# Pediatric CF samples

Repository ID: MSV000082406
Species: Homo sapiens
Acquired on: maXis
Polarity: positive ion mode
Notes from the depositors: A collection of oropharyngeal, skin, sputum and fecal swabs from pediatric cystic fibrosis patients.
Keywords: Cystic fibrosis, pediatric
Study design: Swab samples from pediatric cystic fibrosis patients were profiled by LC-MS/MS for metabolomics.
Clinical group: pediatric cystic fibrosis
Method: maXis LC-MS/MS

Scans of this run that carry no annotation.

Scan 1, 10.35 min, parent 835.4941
108.0874 ... 2; 115.0763 ... 4; 117.0888 ... 13; 157.1217 ... 5; 175.1338 ... 13; 233.1735 ... 9; 309.2759 ... 13; 310.2856 ... 4; 311.2968 ... 2; 365.1344 ... 100; 366.1374 ... 20; 367.1422 ... 3; 367.2672 ... 2; 389.2518 ... 2; 407.3153 ... 2; 425.3104 ... 4; 447.2897 ... 4; 483.3511 ... 2; 493.3527 ... 3; 505.3337 ... 5; 517.3849 ... 4; 518.3894 ... 2; 519.3990 ... 5; 679.4527 ... 2; 790.5892 ... 3; 795.5453 ... 2; 832.5948 ... 2; 833.6519 ... 3

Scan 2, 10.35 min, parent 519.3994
81.0867 ... 2; 95.0860 ... 3; 109.0649 ... 2; 111.0808 ... 2; 125.0944 ... 2; 143.0847 ... 2; 147.1178 ... 3; 150.1230 ... 3; 153.0645 ... 2; 159.1177 ... 4; 161.1307 ... 3; 168.1419 ... 2; 171.1359 ... 8; 180.9880 ... 2; 181.0472 ... 2; 196.1260 ... 2; 217.1173 ... 3; 233.1130 ... 43; 233.1697 ... 2; 234.1155 ... 8; 235.1298 ... 100; 236.1320 ... 22; 244.1458 ... 2; 245.0946 ... 2; 270.3152 ... 2; 407.2349 ... 3; 517.3837 ... 9; 519.4017 ... 20

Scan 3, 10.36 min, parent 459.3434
95.0469 ... 7; 107.0846 ... 9; 116.0554 ... 7; 119.0837 ... 7; 121.1012 ... 6; 135.1126 ... 5; 137.1317 ... 5; 150.1034 ... 5; 174.1365 ... 6; 295.2400 ... 5; 415.3726 ... 6; 459.3415 ... 100

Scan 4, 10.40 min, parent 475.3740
95.0828 ... 9; 107.1100 ... 8; 111.1138 ... 5; 119.0840 ... 7; 127.1134 ... 11; 181.1283 ... 8; 191.1046 ... 100; 192.1091 ... 9; 200.8627 ... 5; 203.1394 ... 4; 209.0763 ... 6; 214.1617 ... 4; 276.1514 ... 6; 291.1788 ... 5; 323.3564 ... 5; 337.1108 ... 11; 396.3764 ... 7; 399.3512 ... 5; 473.3458 ... 7; 473.4113 ... 4; 475.3717 ... 18

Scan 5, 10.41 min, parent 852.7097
117.0909 ... 7; 133.0865 ... 16; 175.1310 ... 7; 177.1114 ... 10; 221.1352 ... 6; 227.1273 ... 6; 279.2354 ... 9; 283.1759 ... 9; 283.2623 ... 100; 284.2640 ... 29; 285.2637 ... 8; 305.2439 ... 12; 307.2564 ... 7; 327.3016 ... 6; 365.1346 ... 6; 529.3589 ... 6; 565.4127 ... 10; 566.4193 ... 7; 567.4324 ... 17; 782.5391 ... 6; 783.5752 ... 9; 784.5815 ... 6; 848.5451 ... 9; 849.6911 ... 37; 850.5359 ... 8; 850.5796 ... 13; 850.6986 ... 19; 852.7078 ... 32

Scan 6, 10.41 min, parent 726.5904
157.1215 ... 7; 164.0066 ... 5; 177.1187 ... 5; 185.1273 ... 5; 187.1551 ... 5; 188.1422 ... 5; 207.1343 ... 5; 208.1477 ... 5; 267.1584 ... 5; 311.1418 ... 5; 333.1935 ... 9; 371.2365 ... 5; 409.2663 ... 10; 438.7904 ... 5; 447.2975 ... 8; 459.2696 ... 5; 493.3433 ... 13; 496.3133 ... 5; 545.8687 ... 5; 587.4405 ... 7; 588.5410 ... 6; 621.4126 ... 7; 659.4338 ... 6; 680.4703 ... 11; 723.4017 ... 6; 723.5423 ... 11; 724.5282 ... 8; 726.5938 ... 100

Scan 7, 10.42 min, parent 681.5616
117.0899 ... 3; 125.1339 ... 3; 133.1030 ... 4; 211.1497 ... 3; 219.1626 ... 3; 275.2086 ... 5; 283.2639 ... 3; 284.2670 ... 8; 337.1047 ... 48; 338.1073 ... 18; 365.0894 ... 6; 365.1361 ... 100; 366.1361 ... 32; 369.2401 ... 5; 391.2538 ... 5; 399.2051 ... 4; 401.2284 ... 6; 402.2277 ... 4; 403.2431 ... 7; 427.2447 ... 4; 493.3851 ... 3; 509.3819 ... 4; 678.5815 ... 5; 679.4458 ... 6; 679.4854 ... 7; 679.5195 ... 9; 679.5687 ... 7; 681.5640 ... 77

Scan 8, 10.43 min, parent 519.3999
95.0468 ... 6; 153.0825 ... 10; 159.1147 ... 7; 179.0687 ... 6; 217.1168 ... 7; 224.1630 ... 6; 233.1132 ... 15; 233.8182 ... 5; 234.1185 ... 11; 235.1294 ... 100; 236.1320 ... 5; 243.0982 ... 6; 255.2415 ... 8; 256.2307 ... 5; 261.1404 ... 7; 263.1577 ... 5; 353.1566 ... 6; 461.3617 ... 10; 463.3013 ... 5; 471.2752 ... 6; 516.3725 ... 7; 517.3428 ... 5; 517.3805 ... 8; 519.4009 ... 29

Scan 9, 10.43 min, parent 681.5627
90.9779 ... 3; 135.0210 ... 3; 153.0911 ... 4; 168.9161 ... 3; 195.1022 ... 3; 195.1186 ... 3; 199.1687 ... 4; 226.9559 ... 4; 250.0277 ... 3; 277.2096 ... 3; 283.2658 ... 6; 313.1733 ... 3; 337.1054 ... 27; 338.1041 ... 11; 350.2319 ... 3; 365.1347 ... 77; 366.1361 ... 18; 399.2126 ... 4; 411.3425 ... 3; 417.2845 ... 3; 425.2473 ... 3; 678.4600 ... 5; 678.5176 ... 5; 679.2896 ... 3; 679.4421 ... 3; 679.4814 ... 5; 679.5520 ... 6; 681.5609 ... 100

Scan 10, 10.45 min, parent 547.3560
90.9731 ... 3; 111.0818 ... 3; 122.0224 ... 3; 147.1167 ... 3; 149.1372 ... 3; 171.1151 ... 3; 175.1445 ... 5; 216.1815 ... 2; 235.1317 ... 6; 245.1476 ... 3; 251.1185 ... 2; 261.1440 ... 100; 262.0894 ... 3; 262.1491 ... 33; 283.2558 ... 3; 284.2596 ... 3; 298.3562 ... 3; 331.1833 ... 3; 445.3343 ... 3; 479.3664 ... 29; 479.5653 ... 4; 480.3814 ... 12; 481.2687 ... 3; 481.3782 ... 5; 484.3386 ... 3; 509.3388 ... 3; 545.4131 ... 33; 547.3495 ... 3

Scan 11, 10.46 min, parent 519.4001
109.0661 ... 7; 117.0708 ... 5; 123.1184 ... 5; 163.1074 ... 5; 171.1358 ... 5; 177.1227 ... 5; 183.0857 ... 4; 201.1822 ... 4; 209.1179 ... 5; 232.1316 ... 8; 233.1177 ... 8; 234.1180 ... 14; 235.1001 ... 4; 235.1306 ... 100; 235.1740 ... 4; 236.1303 ... 5; 255.2273 ... 6; 270.3082 ... 5; 356.2864 ... 4; 393.3701 ... 5; 418.1660 ... 5; 439.3717 ... 4; 463.4133 ... 4; 475.3367 ... 4; 516.4550 ... 4; 517.3209 ... 4; 517.3844 ... 15; 519.3973 ... 35

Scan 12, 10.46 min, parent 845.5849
117.0893 ... 20; 157.1181 ... 22; 177.1115 ... 14; 186.1241 ... 20; 215.1427 ... 43; 233.1692 ... 30; 244.1686 ... 16; 389.2511 ... 34; 447.2898 ... 39; 503.3295 ... 17; 505.3361 ... 32; 531.3757 ... 24; 563.3710 ... 34; 622.4130 ... 14; 679.4547 ... 32; 737.4991 ... 16; 795.5323 ... 15; 796.5685 ... 16; 841.5961 ... 30; 841.6530 ... 25; 842.1049 ... 65; 842.5836 ... 73; 842.6818 ... 16; 843.1038 ... 31; 843.5991 ... 44; 843.6390 ... 33; 844.0679 ... 19; 845.5915 ... 100

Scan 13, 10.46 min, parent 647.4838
109.0983 ... 4; 133.0855 ... 7; 149.1345 ... 5; 161.1331 ... 4; 180.9919 ... 7; 199.1479 ... 5; 253.1400 ... 5; 255.2181 ... 5; 281.2333 ... 5; 284.2675 ... 5; 297.2796 ... 10; 298.0799 ... 5; 299.2782 ... 5; 307.2545 ... 5; 309.2760 ... 6; 313.2697 ... 6; 325.2726 ... 6; 337.0999 ... 23; 355.2849 ... 8; 362.2009 ... 5; 391.2341 ... 9; 420.3170 ... 4; 479.3656 ... 24; 480.3801 ... 8; 644.4931 ... 7; 645.4678 ... 13; 645.5067 ... 13; 647.4832 ... 100

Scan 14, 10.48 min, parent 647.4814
83.1044 ... 4; 99.0792 ... 5; 117.0910 ... 7; 120.0861 ... 4; 127.1066 ... 5; 133.0808 ... 6; 133.1067 ... 4; 152.0997 ... 5; 201.1180 ... 5; 217.1293 ... 4; 227.1987 ... 6; 251.1208 ... 5; 285.2360 ... 4; 309.2803 ... 6; 310.2791 ... 4; 335.1864 ... 5; 335.2156 ... 15; 337.1033 ... 24; 343.2811 ... 4; 355.2793 ... 12; 361.1995 ... 5; 371.2123 ... 4; 391.2408 ... 4; 392.2418 ... 7; 479.3689 ... 15; 643.2468 ... 4; 645.4662 ... 17; 647.4804 ... 100

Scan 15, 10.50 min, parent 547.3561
90.9759 ... 9; 121.0952 ... 4; 123.1228 ... 3; 134.1034 ... 5; 145.1013 ... 5; 163.1089 ... 10; 163.1483 ... 4; 175.0170 ... 5; 221.1611 ... 4; 227.1949 ... 4; 235.1256 ... 9; 261.1451 ... 100; 261.2355 ... 5; 262.1516 ... 15; 279.1560 ... 4; 283.2557 ... 7; 290.1761 ... 4; 291.1865 ... 3; 302.1275 ... 5; 302.2151 ... 3; 305.2741 ... 5; 321.2425 ... 4; 329.2387 ... 4; 363.1730 ... 8; 479.3716 ... 51; 480.3793 ... 21; 481.3844 ... 9; 545.4222 ... 43

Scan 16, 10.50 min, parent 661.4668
93.0660 ... 15; 95.0863 ... 15; 97.1017 ... 8; 100.1175 ... 10; 115.1122 ... 8; 117.0898 ... 8; 119.0847 ... 9; 133.0685 ... 12; 133.0877 ... 10; 151.1131 ... 9; 155.1062 ... 14; 195.0955 ... 10; 265.1815 ... 8; 269.2432 ... 12; 274.1457 ... 11; 291.2297 ... 10; 309.2727 ... 8; 317.2131 ... 9; 365.1361 ... 10; 403.2326 ... 10; 405.2231 ... 24; 489.3513 ... 22; 490.3478 ... 8; 545.4107 ... 10; 658.4660 ... 15; 659.4825 ... 16; 659.5225 ... 9; 661.4628 ... 100

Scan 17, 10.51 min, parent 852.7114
133.0929 ... 6; 169.1213 ... 6; 185.1228 ... 5; 223.1424 ... 4; 239.2405 ... 6; 262.2569 ... 6; 277.2104 ... 9; 279.2321 ... 5; 283.2624 ... 100; 284.2674 ... 25; 285.2663 ... 7; 287.2376 ... 5; 327.2871 ... 5; 337.1129 ... 4; 365.1407 ... 5; 401.1378 ... 5; 411.3614 ... 5; 437.2304 ... 5; 509.3853 ... 4; 565.4170 ... 10; 567.4179 ... 5; 685.4370 ... 4; 782.5601 ... 5; 789.5395 ... 5; 849.6116 ... 8; 849.6899 ... 17; 850.6970 ... 19; 852.7122 ... 41

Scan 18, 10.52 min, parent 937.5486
272.1908 ... 1; 283.2634 ... 1; 289.2548 ... 1; 349.0284 ... 1; 395.0254 ... 3; 396.0266 ... 3; 413.0280 ... 1; 414.0432 ... 1; 415.0430 ... 1; 471.1088 ... 1; 525.1469 ... 1; 526.1710 ... 1; 581.2183 ... 1; 582.2197 ... 2; 597.4100 ... 1; 641.4362 ... 1; 712.3657 ... 1; 767.4225 ... 1; 863.4877 ... 1; 879.4745 ... 1; 882.4948 ... 1; 934.6758 ... 1; 934.7435 ... 1; 935.4134 ... 1; 935.5366 ... 30; 935.7017 ... 1; 935.7414 ... 2; 937.5491 ... 100

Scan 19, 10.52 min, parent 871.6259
117.0901 ... 48; 157.1216 ... 21; 175.1336 ... 100; 186.1221 ... 24; 215.1384 ... 25; 233.1762 ... 61; 244.1652 ... 26; 270.7088 ... 22; 273.1851 ... 45; 291.2142 ... 42; 302.2094 ... 19; 331.2278 ... 23; 389.2506 ... 27; 407.2987 ... 22; 425.3158 ... 16; 447.2981 ... 43; 505.3348 ... 31; 563.3782 ... 29; 621.4152 ... 39; 679.4590 ... 34; 732.5448 ... 20; 737.5063 ... 44; 853.5933 ... 17; 868.5836 ... 15; 868.6384 ... 23; 869.1439 ... 34; 869.6514 ... 30; 871.6267 ... 76

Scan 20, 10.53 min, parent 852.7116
115.0744 ... 4; 158.0752 ... 4; 158.9620 ... 4; 175.1322 ... 4; 183.2083 ... 4; 191.1108 ... 3; 226.9581 ... 6; 227.1632 ... 3; 227.2353 ... 4; 272.2664 ... 3; 277.1761 ... 4; 279.1842 ... 4; 283.2635 ... 100; 284.2649 ... 26; 331.1900 ... 4; 363.2706 ... 3; 407.3007 ... 3; 438.3069 ... 4; 445.3230 ... 4; 471.3486 ... 3; 525.4215 ... 3; 565.4269 ... 6; 782.5687 ... 5; 849.5784 ... 7; 849.6859 ... 9; 850.6824 ... 5; 850.7250 ... 9; 852.7135 ... 32

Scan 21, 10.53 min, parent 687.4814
109.0920 ... 7; 119.0871 ... 6; 139.0779 ... 7; 145.1050 ... 6; 151.1121 ... 6; 161.0146 ... 9; 171.1190 ... 7; 179.1462 ... 6; 233.0838 ... 7; 249.1142 ... 6; 293.2148 ... 13; 345.2462 ... 9; 359.2147 ... 9; 393.2657 ... 6; 400.2252 ... 8; 401.2303 ... 30; 403.2402 ... 10; 405.2219 ... 16; 405.2504 ... 13; 415.9449 ... 7; 417.2239 ... 9; 493.3868 ... 10; 515.3926 ... 18; 516.3703 ... 7; 683.5676 ... 6; 684.5268 ... 7; 685.5056 ... 31; 687.4871 ... 100

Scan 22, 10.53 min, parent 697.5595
125.0942 ... 4; 147.1167 ... 4; 149.0944 ... 6; 158.1054 ... 4; 161.1332 ... 5; 166.0990 ... 5; 183.1032 ... 4; 217.1182 ... 7; 227.1292 ... 8; 261.1461 ... 4; 262.2562 ... 6; 287.1579 ... 4; 296.2571 ... 5; 305.1549 ... 5; 309.2858 ... 6; 313.1462 ... 4; 325.2835 ... 4; 382.2545 ... 5; 387.2501 ... 6; 399.2343 ... 12; 411.2500 ... 4; 417.2364 ... 4; 507.4008 ... 4; 543.4105 ... 5; 694.5130 ... 5; 695.5063 ... 13; 695.5453 ... 18; 697.5569 ... 100

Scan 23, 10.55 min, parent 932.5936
349.0214 ... 7; 367.0252 ... 6; 393.0096 ... 12; 395.0234 ... 78; 396.0258 ... 16; 397.0300 ... 6; 411.0194 ... 10; 413.0340 ... 100; 414.0396 ... 18; 451.0887 ... 9; 452.0890 ... 8; 467.0719 ... 5; 469.0966 ... 78; 470.1016 ... 11; 471.0953 ... 6; 523.1437 ... 17; 525.1617 ... 63; 526.1620 ... 14; 527.1640 ... 5; 543.1776 ... 6; 581.2236 ... 25; 582.2332 ... 7; 599.2277 ... 11; 655.2953 ... 17; 711.3626 ... 16; 841.4834 ... 12; 842.5108 ... 8; 930.7327 ... 6

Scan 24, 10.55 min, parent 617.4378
109.0666 ... 6; 147.1136 ... 5; 149.1299 ... 5; 209.1161 ... 6; 257.2099 ... 9; 276.1706 ... 6; 283.2656 ... 6; 284.2567 ... 6; 303.1908 ... 5; 304.1587 ... 5; 307.1833 ... 11; 312.2883 ... 6; 319.1855 ... 8; 320.2320 ... 5; 331.1521 ... 9; 332.1415 ... 5; 333.1651 ... 12; 335.1804 ... 8; 387.2542 ... 9; 459.3453 ... 6; 479.3638 ... 30; 480.3644 ... 7; 561.4392 ... 6; 579.5342 ... 5; 615.3913 ... 6; 615.4320 ... 7; 615.4924 ... 7; 617.4418 ... 100

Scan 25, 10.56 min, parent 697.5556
93.0659 ... 7; 121.0995 ... 7; 133.0809 ... 7; 139.0711 ... 8; 155.1009 ... 6; 165.1641 ... 6; 179.1424 ... 6; 184.8922 ... 7; 187.1452 ... 8; 209.1586 ... 6; 227.1252 ... 7; 233.1653 ... 7; 239.2395 ... 7; 246.2240 ... 7; 277.1779 ... 13; 323.2592 ... 7; 371.2011 ... 6; 380.2491 ... 7; 413.2673 ... 8; 415.2108 ... 7; 417.2379 ... 8; 445.3110 ... 7; 605.4336 ... 6; 693.5436 ... 8; 694.5201 ... 13; 694.6348 ... 7; 695.5379 ... 41; 697.5529 ... 100

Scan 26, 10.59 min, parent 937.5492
151.1009 ... 1; 283.2559 ... 2; 307.2403 ... 1; 377.2209 ... 1; 395.0228 ... 3; 396.0228 ... 1; 397.0226 ... 2; 413.0364 ... 3; 414.0388 ... 2; 415.0353 ... 1; 469.0981 ... 2; 470.1073 ... 1; 471.1179 ... 1; 479.3679 ... 4; 480.3635 ... 1; 480.4054 ... 1; 525.1760 ... 1; 526.1658 ... 3; 582.2180 ... 1; 711.3522 ... 1; 843.5089 ... 1; 881.4852 ... 1; 934.6857 ... 1; 934.7641 ... 1; 935.5313 ... 9; 935.6962 ... 1; 935.7572 ... 2; 937.5472 ... 100

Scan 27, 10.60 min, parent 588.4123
115.0751 ... 37; 117.0920 ... 49; 132.9874 ... 28; 175.1280 ... 49; 233.1750 ... 70; 255.1562 ... 31; 275.1575 ... 62; 283.2722 ... 30; 301.1333 ... 28; 301.1642 ... 27; 305.1723 ... 36; 307.1896 ... 100; 308.1865 ... 32; 313.1998 ... 25; 317.1703 ... 56; 333.2096 ... 32; 387.2379 ... 49; 389.2515 ... 56; 447.2878 ... 75; 448.2873 ... 32; 449.3019 ... 28; 467.3022 ... 40; 504.3156 ... 39; 505.3211 ... 26; 506.3409 ... 25; 563.3727 ... 75; 585.4472 ... 87; 586.4229 ... 65

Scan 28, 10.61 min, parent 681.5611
90.9765 ... 2; 102.0922 ... 2; 133.0906 ... 2; 155.1085 ... 2; 161.1308 ... 2; 185.1333 ... 2; 199.1697 ... 12; 200.1723 ... 3; 209.1158 ... 2; 227.2021 ... 2; 283.2667 ... 2; 284.2668 ... 9; 285.2704 ... 2; 337.1043 ... 18; 338.1121 ... 10; 365.1347 ... 58; 366.1381 ... 13; 367.1433 ... 3; 368.1384 ... 2; 399.2156 ... 2; 401.2263 ... 10; 402.2265 ... 3; 525.3985 ... 2; 678.5379 ... 2; 679.4494 ... 3; 679.5303 ... 5; 679.6112 ... 2; 681.5616 ... 100

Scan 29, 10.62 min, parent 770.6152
161.1330 ... 4; 175.1339 ... 7; 184.0720 ... 7; 199.1677 ... 9; 221.1356 ... 7; 237.1026 ... 5; 251.9981 ... 4; 260.2328 ... 4; 283.2584 ... 12; 284.2679 ... 11; 288.2068 ... 5; 404.2469 ... 4; 405.2983 ... 4; 483.3704 ... 5; 485.2872 ... 6; 487.2926 ... 6; 515.3267 ... 4; 561.4070 ... 4; 567.3945 ... 4; 616.4648 ... 6; 631.4623 ... 5; 757.5033 ... 4; 766.6440 ... 4; 767.5204 ... 6; 767.5875 ... 16; 768.5526 ... 6; 768.6096 ... 8; 770.6160 ... 100

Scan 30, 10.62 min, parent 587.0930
99.0795 ... 23; 117.0908 ... 78; 175.1347 ... 20; 215.1373 ... 23; 233.1741 ... 84; 247.8240 ... 32; 273.1900 ... 25; 301.1410 ... 68; 303.1972 ... 23; 331.2020 ... 18; 371.2364 ... 18; 380.2414 ... 31; 387.2325 ... 33; 389.2485 ... 74; 397.3416 ... 45; 409.2635 ... 32; 424.3240 ... 18; 429.2795 ... 32; 438.2858 ... 31; 447.2879 ... 60; 496.8163 ... 19; 505.3312 ... 41; 561.3583 ... 24; 563.3774 ... 48; 564.3775 ... 23; 583.4207 ... 31; 584.4363 ... 43; 585.4352 ... 100

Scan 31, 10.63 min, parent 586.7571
117.0904 ... 22; 149.0631 ... 20; 175.1296 ... 32; 186.1197 ... 55; 233.1758 ... 37; 259.1693 ... 18; 301.1342 ... 20; 305.1700 ... 22; 313.1969 ... 26; 317.1727 ... 18; 329.2033 ... 58; 331.2031 ... 24; 387.2326 ... 16; 389.2493 ... 69; 390.2573 ... 18; 397.3449 ... 24; 398.3444 ... 27; 411.3626 ... 36; 429.2755 ... 17; 438.7831 ... 26; 447.2899 ... 72; 467.3082 ... 22; 496.3326 ... 24; 505.3309 ... 100; 561.3565 ... 18; 563.3802 ... 56; 564.3857 ... 17; 584.4695 ... 19

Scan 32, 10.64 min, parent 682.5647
199.1706 ... 14; 205.1975 ... 3; 239.0992 ... 3; 243.0947 ... 6; 271.1733 ... 3; 283.2625 ... 5; 335.2158 ... 3; 337.1050 ... 15; 338.1042 ... 7; 359.0246 ... 4; 365.1352 ... 62; 366.1371 ... 27; 367.1438 ... 8; 381.2271 ... 3; 399.2163 ... 4; 401.2274 ... 21; 402.2304 ... 6; 403.2518 ... 4; 411.3596 ... 4; 485.3649 ... 4; 526.3955 ... 4; 679.4502 ... 4; 679.5087 ... 4; 679.5475 ... 7; 680.4677 ... 4; 680.5020 ... 5; 680.5613 ... 5; 682.5631 ... 100

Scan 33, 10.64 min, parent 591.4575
111.0775 ... 6; 117.0926 ... 8; 149.0581 ... 10; 172.1069 ... 5; 199.1667 ... 7; 283.2636 ... 5; 305.1597 ... 4; 307.1861 ... 100; 308.1870 ... 12; 319.1855 ... 17; 371.2324 ... 5; 389.2441 ... 11; 409.2608 ... 4; 409.7725 ... 4; 439.2770 ... 5; 447.2942 ... 10; 448.2892 ... 6; 467.3026 ... 9; 467.8136 ... 5; 493.3508 ... 5; 525.3376 ... 5; 561.3466 ... 4; 563.3795 ... 9; 564.3816 ... 4; 588.5619 ... 7; 589.3811 ... 5; 589.4415 ... 8; 591.4549 ... 23

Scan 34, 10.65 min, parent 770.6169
114.0908 ... 5; 122.1018 ... 4; 143.1035 ... 5; 175.1349 ... 5; 183.1237 ... 5; 187.1564 ... 4; 199.1640 ... 11; 245.1418 ... 5; 261.1320 ... 5; 284.2625 ... 4; 285.2695 ... 10; 287.2910 ... 4; 313.2014 ... 5; 333.3143 ... 4; 342.2268 ... 4; 345.2021 ... 4; 443.3373 ... 4; 447.3187 ... 4; 484.3029 ... 4; 487.3203 ... 4; 506.3266 ... 4; 583.3890 ... 4; 611.4640 ... 4; 767.5805 ... 18; 767.6586 ... 5; 768.0252 ... 5; 768.5909 ... 4; 770.6151 ... 100

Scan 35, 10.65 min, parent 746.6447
107.0871 ... 7; 121.0958 ... 4; 123.1196 ... 5; 133.0959 ... 4; 171.1161 ... 5; 185.0782 ... 6; 203.1839 ... 4; 226.9476 ... 5; 228.1263 ... 6; 247.1962 ... 4; 283.2667 ... 7; 309.2776 ... 100; 310.2824 ... 15; 311.2898 ... 19; 312.2935 ... 8; 335.2212 ... 6; 347.1740 ... 5; 356.2489 ... 4; 397.2406 ... 4; 397.3763 ... 5; 465.3719 ... 4; 487.2999 ... 6; 697.5084 ... 4; 743.5252 ... 6; 743.5786 ... 7; 744.4745 ... 4; 744.5404 ... 9; 746.6440 ... 8

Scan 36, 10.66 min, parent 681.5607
93.0705 ... 2; 141.0917 ... 1; 151.1130 ... 1; 158.9630 ... 1; 159.1154 ... 2; 199.1688 ... 6; 200.1794 ... 2; 222.1480 ... 1; 263.1158 ... 1; 283.2617 ... 5; 284.2620 ... 4; 285.2697 ... 2; 337.1021 ... 17; 337.1675 ... 1; 338.1042 ... 7; 339.1143 ... 1; 361.2456 ... 2; 365.1331 ... 49; 366.1388 ... 11; 367.1428 ... 3; 399.2148 ... 2; 401.2252 ... 7; 525.3805 ... 1; 678.4989 ... 3; 679.4601 ... 2; 679.4993 ... 4; 679.5513 ... 6; 681.5613 ... 100

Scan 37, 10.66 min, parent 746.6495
83.0848 ... 3; 137.1316 ... 5; 287.1999 ... 4; 296.2385 ... 4; 309.2762 ... 100; 309.3264 ... 3; 310.2767 ... 31; 311.2961 ... 10; 312.2923 ... 6; 325.2424 ... 3; 337.0965 ... 4; 365.1339 ... 5; 373.1963 ... 3; 421.3457 ... 7; 449.3131 ... 3; 461.2064 ... 4; 466.3696 ... 4; 604.5105 ... 3; 613.4827 ... 3; 621.4774 ... 5; 678.5853 ... 4; 678.6267 ... 4; 689.5404 ... 3; 742.6087 ... 3; 743.5423 ... 11; 743.5956 ... 6; 744.5256 ... 4; 744.6456 ... 4

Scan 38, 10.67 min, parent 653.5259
105.0691 ... 3; 110.1020 ... 2; 119.0835 ... 4; 124.0340 ... 2; 127.1097 ... 2; 137.0924 ... 2; 147.1192 ... 4; 153.0894 ... 4; 297.1671 ... 4; 315.1476 ... 2; 317.2043 ... 3; 325.2701 ... 3; 337.1028 ... 100; 338.1078 ... 24; 339.1106 ... 6; 343.2208 ... 3; 361.2377 ... 4; 365.1288 ... 3; 369.1886 ... 2; 373.2286 ... 3; 401.2309 ... 4; 411.3625 ... 2; 412.3553 ... 2; 416.2582 ... 2; 539.3649 ... 2; 650.4769 ... 2; 651.4893 ... 6; 653.5275 ... 26

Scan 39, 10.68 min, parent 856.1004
117.0909 ... 52; 126.1029 ... 20; 157.1232 ... 37; 175.1338 ... 57; 180.1162 ... 18; 203.1189 ... 27; 215.1605 ... 22; 233.1714 ... 41; 262.1951 ... 19; 273.2049 ... 24; 283.2636 ... 92; 293.7125 ... 18; 307.2630 ... 17; 319.2129 ... 23; 349.2591 ... 21; 365.2498 ... 24; 404.2635 ... 17; 416.2983 ... 19; 591.3618 ... 21; 649.4158 ... 17; 679.4611 ... 19; 801.6271 ... 20; 852.6143 ... 37; 852.7028 ... 100; 853.6042 ... 70; 853.7166 ... 81; 854.1647 ... 27; 856.0995 ... 48

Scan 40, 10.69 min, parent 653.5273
90.0585 ... 2; 97.0767 ... 2; 99.0813 ... 2; 125.0595 ... 2; 125.0982 ... 2; 137.1073 ... 2; 174.0496 ... 2; 187.1494 ... 2; 209.1155 ... 2; 269.2439 ... 2; 297.1728 ... 2; 315.1658 ... 2; 317.2093 ... 5; 337.1042 ... 100; 338.1089 ... 15; 339.1104 ... 5; 345.2430 ... 2; 361.2318 ... 2; 373.1965 ... 2; 383.2748 ... 2; 385.2328 ... 4; 399.2276 ... 3; 401.2266 ... 6; 443.3349 ... 2; 650.5479 ... 3; 651.4573 ... 3; 651.5095 ... 9; 653.5296 ... 34

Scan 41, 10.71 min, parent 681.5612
99.0485 ... 1; 109.0995 ... 1; 133.0828 ... 2; 133.1060 ... 1; 174.1364 ... 1; 199.1658 ... 4; 202.1645 ... 1; 241.1550 ... 2; 245.1514 ... 2; 263.1612 ... 2; 283.2642 ... 2; 284.2674 ... 2; 285.2696 ... 3; 337.1053 ... 21; 338.1081 ... 4; 339.1071 ... 2; 362.2348 ... 2; 365.1332 ... 46; 366.1363 ... 13; 399.2147 ... 3; 401.2307 ... 5; 518.3969 ... 1; 626.4064 ... 1; 678.5217 ... 3; 678.5741 ... 2; 679.5014 ... 6; 679.5384 ... 4; 681.5618 ... 100

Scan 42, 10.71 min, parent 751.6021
97.1024 ... 7; 125.0589 ... 6; 158.1181 ... 6; 173.1293 ... 15; 189.1793 ... 7; 203.1445 ... 6; 207.1380 ... 6; 226.9541 ... 14; 239.1300 ... 6; 263.1642 ... 6; 267.1606 ... 6; 309.2766 ... 12; 310.2807 ... 13; 311.2875 ... 16; 323.2474 ... 6; 337.1023 ... 10; 339.2996 ... 6; 435.2810 ... 6; 437.3051 ... 8; 461.2754 ... 10; 469.2589 ... 6; 725.8430 ... 8; 748.5295 ... 7; 748.6801 ... 7; 749.5179 ... 9; 749.5787 ... 11; 749.6407 ... 7; 751.6028 ... 100

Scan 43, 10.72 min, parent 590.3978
117.0905 ... 16; 157.1035 ... 11; 175.1263 ... 11; 199.1706 ... 26; 227.1988 ... 11; 304.1548 ... 17; 305.1665 ... 16; 307.2578 ... 12; 311.2007 ... 12; 319.1917 ... 39; 389.2585 ... 22; 390.2505 ... 16; 409.7697 ... 11; 429.2776 ... 12; 443.3415 ... 65; 445.2806 ... 12; 447.2950 ... 44; 501.3889 ... 18; 502.3913 ... 22; 505.3335 ... 25; 506.3296 ... 11; 561.3916 ... 11; 563.3688 ... 14; 587.4580 ... 24; 587.5499 ... 28; 588.4288 ... 19; 588.5496 ... 33; 590.3979 ... 100

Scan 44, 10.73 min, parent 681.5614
100.1124 ... 1; 105.0386 ... 1; 149.1393 ... 1; 181.1243 ... 2; 199.1688 ... 6; 243.1320 ... 1; 261.1080 ... 5; 262.1107 ... 2; 267.1198 ... 2; 283.2618 ... 6; 284.2666 ... 5; 285.2693 ... 4; 326.2219 ... 1; 337.1042 ... 20; 338.1018 ... 3; 355.0737 ... 1; 365.1351 ... 40; 366.1380 ... 10; 367.1427 ... 1; 385.2234 ... 1; 399.2164 ... 3; 401.2289 ... 8; 402.2310 ... 2; 443.3514 ... 1; 678.4962 ... 4; 679.5038 ... 4; 679.5524 ... 4; 681.5625 ... 100

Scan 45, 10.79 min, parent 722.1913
117.0906 ... 11; 157.1238 ... 7; 175.1330 ... 14; 186.1222 ... 3; 215.1462 ... 4; 233.1740 ... 14; 244.1602 ... 5; 255.1543 ... 4; 283.2627 ... 100; 284.2643 ... 27; 331.2103 ... 6; 389.2649 ... 3; 409.2674 ... 3; 438.2904 ... 3; 447.2926 ... 4; 448.2999 ... 3; 476.3285 ... 4; 496.3245 ... 4; 521.4069 ... 3; 522.4035 ... 3; 612.9146 ... 3; 621.4220 ... 3; 661.4402 ... 3; 680.4467 ... 5; 719.5156 ... 5; 719.5753 ... 3; 720.5010 ... 6; 720.6312 ... 41

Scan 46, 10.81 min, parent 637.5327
121.0616 ... 4; 130.0640 ... 5; 145.1040 ... 4; 167.1135 ... 5; 173.1144 ... 4; 179.1077 ... 4; 199.1694 ... 23; 200.1797 ... 4; 217.1563 ... 5; 227.2004 ... 7; 243.1307 ... 4; 283.2612 ... 5; 285.2717 ... 7; 295.2111 ... 6; 301.2099 ... 6; 325.1961 ... 12; 325.2343 ... 4; 327.2218 ... 8; 337.1066 ... 6; 338.1011 ... 8; 383.2208 ... 7; 423.3506 ... 5; 633.7770 ... 6; 634.4702 ... 5; 634.5100 ... 8; 635.4455 ... 8; 635.5095 ... 23; 637.5347 ... 100

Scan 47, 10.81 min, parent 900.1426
101.0950 ... 25; 115.0750 ... 34; 117.0899 ... 100; 157.1209 ... 75; 175.1328 ... 72; 227.1989 ... 47; 233.1743 ... 58; 242.1837 ... 27; 243.1550 ... 31; 251.1832 ... 47; 273.1722 ... 27; 274.1845 ... 26; 291.2147 ... 65; 331.2311 ... 37; 349.2575 ... 29; 360.2435 ... 25; 407.3005 ... 31; 447.2907 ... 28; 447.8132 ... 25; 559.5223 ... 28; 677.4475 ... 26; 732.5524 ... 31; 737.4997 ... 26; 764.5834 ... 26; 896.7279 ... 59; 897.6677 ... 69; 897.7327 ... 65; 900.1415 ... 75

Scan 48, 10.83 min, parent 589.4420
90.9778 ... 7; 133.0972 ... 8; 157.1080 ... 7; 199.1680 ... 13; 211.1452 ... 6; 217.1189 ... 8; 227.1985 ... 10; 235.1219 ... 6; 255.2381 ... 7; 259.1400 ... 6; 259.1670 ... 8; 261.1432 ... 7; 262.1537 ... 6; 303.1509 ... 18; 303.1924 ... 32; 305.1716 ... 100; 306.1704 ... 25; 308.1891 ... 10; 319.1797 ... 7; 400.2609 ... 8; 429.3173 ... 9; 443.3479 ... 25; 447.3202 ... 8; 485.3161 ... 6; 565.3793 ... 6; 587.4308 ... 17; 587.5461 ... 27; 589.4425 ... 32

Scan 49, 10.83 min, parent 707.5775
133.0874 ... 4; 153.0945 ... 5; 155.0722 ... 3; 173.1294 ... 5; 173.1799 ... 4; 219.2036 ... 3; 251.1274 ... 3; 251.2303 ... 3; 256.2145 ... 3; 259.2097 ... 3; 273.2013 ... 3; 310.2794 ... 4; 311.2972 ... 10; 312.2952 ... 7; 337.1117 ... 4; 343.2160 ... 5; 365.1351 ... 76; 365.1961 ... 6; 366.1364 ... 32; 420.2426 ... 5; 421.3583 ... 3; 429.2565 ... 4; 499.3670 ... 6; 571.4135 ... 3; 704.4979 ... 6; 705.4603 ... 9; 705.5151 ... 13; 707.5754 ... 100

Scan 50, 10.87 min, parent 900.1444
99.0821 ... 23; 115.0751 ... 29; 117.0904 ... 79; 157.1209 ... 47; 159.1385 ... 19; 175.1322 ... 100; 186.1221 ... 48; 215.1469 ... 38; 233.1745 ... 94; 244.1632 ... 37; 251.1850 ... 26; 273.1881 ... 29; 291.2196 ... 47; 302.2062 ... 30; 349.2578 ... 18; 407.3007 ... 21; 447.2923 ... 25; 505.3437 ... 57; 563.3759 ... 30; 619.4116 ... 21; 621.4228 ... 29; 679.4600 ... 42; 737.4922 ... 32; 738.5012 ... 20; 795.5423 ... 18; 897.6652 ... 56; 898.1696 ... 31; 900.1495 ... 94

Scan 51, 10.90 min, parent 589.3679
97.0612 ... 5; 127.1112 ... 5; 151.0759 ... 5; 155.1431 ... 7; 177.1658 ... 4; 199.1700 ... 25; 237.1862 ... 5; 266.1830 ... 4; 275.1649 ... 4; 276.0762 ... 4; 283.2635 ... 7; 303.1551 ... 9; 303.1908 ... 37; 304.1934 ... 15; 305.1716 ... 53; 327.2494 ... 24; 349.2315 ... 30; 350.2352 ... 4; 355.2831 ... 44; 356.2809 ... 13; 377.2640 ... 24; 378.2576 ... 4; 521.3792 ... 100; 522.3836 ... 32; 523.3796 ... 5; 586.4540 ... 5; 587.4302 ... 21; 587.5413 ... 5
